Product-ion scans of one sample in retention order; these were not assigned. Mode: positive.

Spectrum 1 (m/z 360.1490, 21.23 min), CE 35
163.000 / 7
167.029 / 5
180.176 / 5
182.209 / 21
198.133 / 17
222.913 / 4
254.079 / 6
259.105 / 8
268.773 / 5
270.118 / 26
289.085 / 10
297.222 / 9
315.898 / 4
324.177 / 30
325.059 / 100
341.419 / 31

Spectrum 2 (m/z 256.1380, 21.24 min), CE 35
96.941 / 13
99.055 / 11
113.968 / 27
155.008 / 100
210.031 / 5
212.127 / 6
238.230 / 13
239.052 / 15

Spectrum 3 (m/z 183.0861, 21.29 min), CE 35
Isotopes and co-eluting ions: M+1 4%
129.001 / 10
136.990 / 19
146.985 / 54
164.932 / 100
165.974 / 72

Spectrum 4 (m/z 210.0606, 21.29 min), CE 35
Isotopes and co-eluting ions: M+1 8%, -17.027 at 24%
174.831 / 6
192.851 / 100

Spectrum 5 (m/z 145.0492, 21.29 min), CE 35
98.929 / 28
126.900 / 100

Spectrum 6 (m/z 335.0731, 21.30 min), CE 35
127.958 / 5
130.098 / 19
136.944 / 6
149.159 / 8
154.970 / 6
165.926 / 5
172.145 / 36
173.124 / 48
175.923 / 4
182.948 / 5
188.224 / 10
198.964 / 4
201.238 / 14
204.209 / 79
213.213 / 11
231.096 / 6
233.155 / 4
239.128 / 15
262.301 / 8
263.303 / 10
265.217 / 12
266.802 / 4
273.023 / 9
277.147 / 14
289.058 / 100
290.190 / 6
290.921 / 17
293.219 / 6
298.977 / 17
305.066 / 8
316.029 / 38
317.067 / 72

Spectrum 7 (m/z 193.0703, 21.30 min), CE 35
129.001 / 8
146.845 / 100
156.956 / 37
162.983 / 5
165.023 / 10
174.927 / 60

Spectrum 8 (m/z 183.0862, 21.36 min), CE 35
129.020 / 9
135.995 / 6
136.959 / 16
141.931 / 13
146.910 / 53
164.910 / 100
166.013 / 74

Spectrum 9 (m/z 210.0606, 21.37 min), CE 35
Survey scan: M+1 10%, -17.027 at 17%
174.918 / 6
192.876 / 100

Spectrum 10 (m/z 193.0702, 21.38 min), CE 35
128.957 / 12
146.951 / 100
147.992 / 4
151.089 / 4
156.914 / 49
163.123 / 5
165.002 / 13
174.994 / 47
176.012 / 9

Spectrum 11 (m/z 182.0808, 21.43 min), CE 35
136.029 / 24
164.901 / 100

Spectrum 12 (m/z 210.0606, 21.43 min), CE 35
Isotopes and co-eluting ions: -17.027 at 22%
174.881 / 5
192.797 / 100

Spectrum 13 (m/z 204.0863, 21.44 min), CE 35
59.938 / 69
84.048 / 6
84.945 / 12
95.971 / 19
114.054 / 39
126.013 / 36
127.070 / 8
138.048 / 15
143.913 / 23
145.059 / 48
150.113 / 8
156.025 / 15
158.050 / 7
160.083 / 4
163.003 / 26
168.046 / 76
176.111 / 5
181.010 / 5
186.022 / 100
187.041 / 23

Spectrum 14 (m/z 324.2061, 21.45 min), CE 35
268.138 / 100

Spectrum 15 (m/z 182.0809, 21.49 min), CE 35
136.024 / 23
164.948 / 100

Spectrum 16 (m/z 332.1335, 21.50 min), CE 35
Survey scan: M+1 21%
151.991 / 6
170.086 / 8
314.166 / 100

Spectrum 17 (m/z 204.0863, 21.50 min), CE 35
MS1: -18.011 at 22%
83.992 / 6
84.896 / 16
95.872 / 14
114.013 / 62
125.989 / 36
126.939 / 7
132.949 / 6
138.046 / 14
143.992 / 21
144.978 / 49
150.099 / 6
155.992 / 22
157.990 / 6
162.109 / 7
162.942 / 41
168.018 / 95
180.940 / 7
185.997 / 100
187.033 / 32

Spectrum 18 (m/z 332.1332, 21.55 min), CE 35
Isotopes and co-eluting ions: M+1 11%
151.996 / 6
170.103 / 8
314.147 / 100

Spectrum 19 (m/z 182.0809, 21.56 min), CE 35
135.989 / 23
165.044 / 100

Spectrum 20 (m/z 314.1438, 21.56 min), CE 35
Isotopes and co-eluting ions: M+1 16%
116.968 / 7
132.037 / 9
135.022 / 94
278.183 / 6
278.866 / 26
286.253 / 5
295.837 / 21
296.697 / 100

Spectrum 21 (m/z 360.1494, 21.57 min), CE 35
163.080 / 4
181.859 / 5
213.071 / 10
244.914 / 9
288.734 / 7
291.240 / 5
294.331 / 12
295.111 / 5
306.968 / 7
317.325 / 6
325.275 / 28
329.977 / 11
332.311 / 16
340.320 / 12
342.299 / 100
343.099 / 62

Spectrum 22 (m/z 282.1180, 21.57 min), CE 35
116.017 / 7
129.933 / 10
136.027 / 5
138.122 / 5
150.070 / 27
170.010 / 18
171.099 / 12
173.847 / 36
176.213 / 7
178.818 / 11
183.085 / 5
191.980 / 47
193.181 / 4
197.078 / 8
200.047 / 89
200.993 / 10
217.928 / 16
220.188 / 7
221.924 / 7
235.186 / 12
236.024 / 62
237.163 / 16
237.859 / 6
239.095 / 16
240.248 / 8
246.115 / 14
251.185 / 16
252.216 / 19
254.043 / 25
263.984 / 100
265.307 / 64
266.121 / 76
267.096 / 24
272.704 / 11

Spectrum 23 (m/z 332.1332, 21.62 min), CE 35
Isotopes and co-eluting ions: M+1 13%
151.998 / 6
170.023 / 8
314.188 / 100

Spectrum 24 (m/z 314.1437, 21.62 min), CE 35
117.006 / 8
132.103 / 10
134.999 / 100
151.949 / 6
269.125 / 4
278.858 / 27
286.355 / 5
294.773 / 5
295.909 / 33
296.707 / 84
300.226 / 5

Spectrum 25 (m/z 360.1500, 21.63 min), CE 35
126.951 / 15
130.050 / 5
144.961 / 6
147.064 / 6
148.174 / 6
184.909 / 5
213.264 / 12
228.287 / 5
228.966 / 5
248.221 / 5
254.170 / 5
258.885 / 5
270.941 / 4
271.810 / 18
276.898 / 21
288.953 / 5
300.360 / 4
301.865 / 17
306.920 / 5
313.704 / 26
316.140 / 6
318.981 / 7
322.834 / 4
324.194 / 42
324.942 / 100
329.785 / 5
350.993 / 5

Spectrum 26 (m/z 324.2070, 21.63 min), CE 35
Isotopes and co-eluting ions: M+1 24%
268.161 / 100

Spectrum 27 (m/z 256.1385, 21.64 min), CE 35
97.040 / 7
98.904 / 4
114.068 / 10
124.014 / 33
130.125 / 27
154.975 / 55
191.114 / 5
209.969 / 12
212.102 / 15
214.075 / 5
214.938 / 9
220.071 / 5
220.955 / 6
228.157 / 14
238.002 / 57
239.021 / 100

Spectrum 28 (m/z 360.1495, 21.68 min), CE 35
130.156 / 7
130.945 / 4
132.068 / 5
144.981 / 8
164.853 / 4
176.132 / 7
177.028 / 6
185.042 / 21
198.138 / 40
213.040 / 35
227.053 / 15
245.143 / 7
253.991 / 5
259.160 / 6
261.962 / 10
270.189 / 27
287.138 / 9
287.985 / 13
288.998 / 22
291.280 / 5
297.357 / 8
306.698 / 5
319.011 / 9
325.218 / 64
332.276 / 12
342.108 / 100
342.933 / 73

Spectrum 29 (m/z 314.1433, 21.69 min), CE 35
108.030 / 5
116.964 / 10
132.021 / 12
134.975 / 100
152.025 / 6
270.768 / 6
278.185 / 7
278.906 / 24
295.716 / 9

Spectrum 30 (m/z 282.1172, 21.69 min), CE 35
94.998 / 11
105.068 / 7
118.069 / 10
121.066 / 10
130.016 / 7
131.886 / 5
135.939 / 6
137.006 / 8
150.099 / 21
152.947 / 4
159.887 / 6
165.925 / 6
169.874 / 33
172.197 / 5
179.212 / 8
190.775 / 7
196.983 / 5
200.038 / 75
204.019 / 5
206.124 / 5
220.843 / 7
235.981 / 60
237.059 / 39
238.096 / 18
240.909 / 6
246.248 / 10
247.234 / 8
250.225 / 17
252.127 / 4
252.996 / 8
254.135 / 24
255.049 / 6
262.214 / 8
264.141 / 89
266.043 / 100
267.156 / 14

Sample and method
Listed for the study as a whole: Petroselinum crispum, blank sample
Acquired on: LTQ-FT (Thermo Fisher Scientific)
Sample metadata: organism: Petroselinum crispum; tissue: shoot; treatment: greenhouse grown; cultivar: Paramount
Study: LC-MS analysis of parsley
